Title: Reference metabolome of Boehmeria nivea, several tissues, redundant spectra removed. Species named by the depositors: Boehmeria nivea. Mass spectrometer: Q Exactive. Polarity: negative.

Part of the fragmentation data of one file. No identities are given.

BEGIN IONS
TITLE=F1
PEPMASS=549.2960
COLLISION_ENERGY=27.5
96.9601 100
79.9574 2
END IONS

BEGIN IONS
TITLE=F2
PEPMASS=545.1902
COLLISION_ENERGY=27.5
545.1908 1
383.1124 2
151.0037 1
96.9601 100
79.9573 3
59.0138 3
END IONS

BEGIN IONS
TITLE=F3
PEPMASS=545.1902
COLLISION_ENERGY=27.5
383.1113 2
193.0503 2
183.1025 4
134.0373 1
96.9601 100
79.9574 3
78.9591 1
71.0137 1
61.9882 1
59.0138 4
END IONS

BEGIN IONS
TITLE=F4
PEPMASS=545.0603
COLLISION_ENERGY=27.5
96.9601 100
80.9652 1
79.9573 3
59.0137 1
END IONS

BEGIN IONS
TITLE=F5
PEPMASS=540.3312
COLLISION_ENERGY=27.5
540.3303 62
455.3520 7
96.9602 1
61.9883 100
END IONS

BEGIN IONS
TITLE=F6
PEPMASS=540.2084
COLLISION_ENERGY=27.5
327.1082 16
195.0661 19
165.0556 40
164.0715 100
164.0483 5
161.0453 2
150.0321 16
149.0242 9
147.0451 41
72.0091 12
END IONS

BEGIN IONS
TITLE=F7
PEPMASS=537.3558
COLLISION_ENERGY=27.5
537.3565 68
456.3568 6
455.3528 100
407.3268 1
96.9593 1
59.0132 1
END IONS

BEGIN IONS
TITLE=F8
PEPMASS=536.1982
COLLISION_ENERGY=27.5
429.2119 4
207.1383 3
189.1288 2
113.0245 2
101.0246 2
96.9601 3
89.0243 2
71.0138 4
61.9883 100
59.0138 54
END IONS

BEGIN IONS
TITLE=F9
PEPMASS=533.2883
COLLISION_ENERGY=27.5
533.2882 61
366.2747 4
365.2695 100
347.2591 8
279.1968 10
199.1340 22
185.0220 4
167.0116 15
110.9854 18
78.9591 28
END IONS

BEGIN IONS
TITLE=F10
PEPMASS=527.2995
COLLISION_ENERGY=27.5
275.5268 60
249.6131 67
106.5600 60
75.4423 61
71.5499 56
61.9883 73
60.9207 66
59.0137 100
END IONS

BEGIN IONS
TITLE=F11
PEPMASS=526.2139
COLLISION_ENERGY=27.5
225.0070 1
188.0833 1
96.9601 1
94.9808 1
80.9651 7
79.9574 1
78.9859 1
71.0138 1
61.9883 100
59.0138 1
END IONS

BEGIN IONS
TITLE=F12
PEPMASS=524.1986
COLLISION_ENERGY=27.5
78.9590 2
61.9883 100
END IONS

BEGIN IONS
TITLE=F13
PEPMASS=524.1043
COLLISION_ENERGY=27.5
61.9883 100
END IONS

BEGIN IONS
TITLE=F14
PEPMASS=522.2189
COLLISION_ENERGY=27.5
407.1712 3
389.1596 3
248.1052 1
232.0745 2
203.0698 1
133.0145 2
115.0036 2
71.0138 3
61.9883 100
59.0137 4
END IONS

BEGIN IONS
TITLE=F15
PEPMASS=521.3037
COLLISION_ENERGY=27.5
521.3033 100
485.3261 28
463.2463 47
295.2276 36
293.2121 40
209.1184 36
207.1024 37
96.9598 36
61.9883 73
59.0137 56
END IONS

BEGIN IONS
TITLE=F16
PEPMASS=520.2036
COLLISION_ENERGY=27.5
413.2179 6
371.2077 2
113.0243 2
101.0246 3
96.9600 2
85.0295 2
73.0294 2
71.0138 5
61.9883 100
59.0138 66
END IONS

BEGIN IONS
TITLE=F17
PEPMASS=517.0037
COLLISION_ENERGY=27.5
375.9946 2
374.9920 65
359.0145 14
217.0029 100
201.0255 8
174.9924 28
156.9995 1
132.9821 1
90.9715 1
59.0138 64
END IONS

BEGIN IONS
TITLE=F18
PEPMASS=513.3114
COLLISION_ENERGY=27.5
513.3113 100
456.3557 4
455.3528 62
344.1163 1
252.2541 1
END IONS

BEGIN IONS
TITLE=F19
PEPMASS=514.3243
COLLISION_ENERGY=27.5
61.9883 100
END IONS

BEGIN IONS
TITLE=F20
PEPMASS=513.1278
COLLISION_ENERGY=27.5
96.9601 100
79.9573 3
END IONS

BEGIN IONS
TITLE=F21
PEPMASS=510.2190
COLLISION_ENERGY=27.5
450.2320 2
61.9883 100
END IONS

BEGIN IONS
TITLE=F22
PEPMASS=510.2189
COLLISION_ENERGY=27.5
61.9883 100
END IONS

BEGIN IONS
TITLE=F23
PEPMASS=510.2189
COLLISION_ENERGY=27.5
450.2306 2
61.9883 100
END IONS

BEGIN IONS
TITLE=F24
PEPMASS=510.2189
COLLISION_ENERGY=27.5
61.9883 100
END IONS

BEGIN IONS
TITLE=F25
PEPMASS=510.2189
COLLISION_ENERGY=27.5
61.9883 100
END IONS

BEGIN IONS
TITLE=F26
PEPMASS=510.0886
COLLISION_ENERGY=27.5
448.0961 5
447.0929 100
286.0446 4
285.0403 96
284.0325 46
256.0371 3
151.0034 3
133.0292 2
61.9883 7
END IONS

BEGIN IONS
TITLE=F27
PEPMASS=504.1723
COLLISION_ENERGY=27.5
286.0662 5
285.0614 100
162.0286 3
153.0197 23
152.0115 49
133.0296 3
109.0294 9
108.0217 54
96.9601 5
61.9883 8
END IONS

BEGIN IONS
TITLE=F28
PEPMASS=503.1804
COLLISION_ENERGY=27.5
251.0564 1
191.0193 2
101.0248 1
96.9601 100
85.0295 4
79.9574 3
78.9591 3
71.0138 2
61.9883 3
59.0138 4
END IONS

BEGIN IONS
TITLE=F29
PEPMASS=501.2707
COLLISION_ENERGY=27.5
265.1444 1
71.0140 1
59.0138 100
END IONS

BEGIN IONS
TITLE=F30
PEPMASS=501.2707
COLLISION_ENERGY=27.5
101.0248 1
71.0137 2
61.9883 1
59.0138 100
END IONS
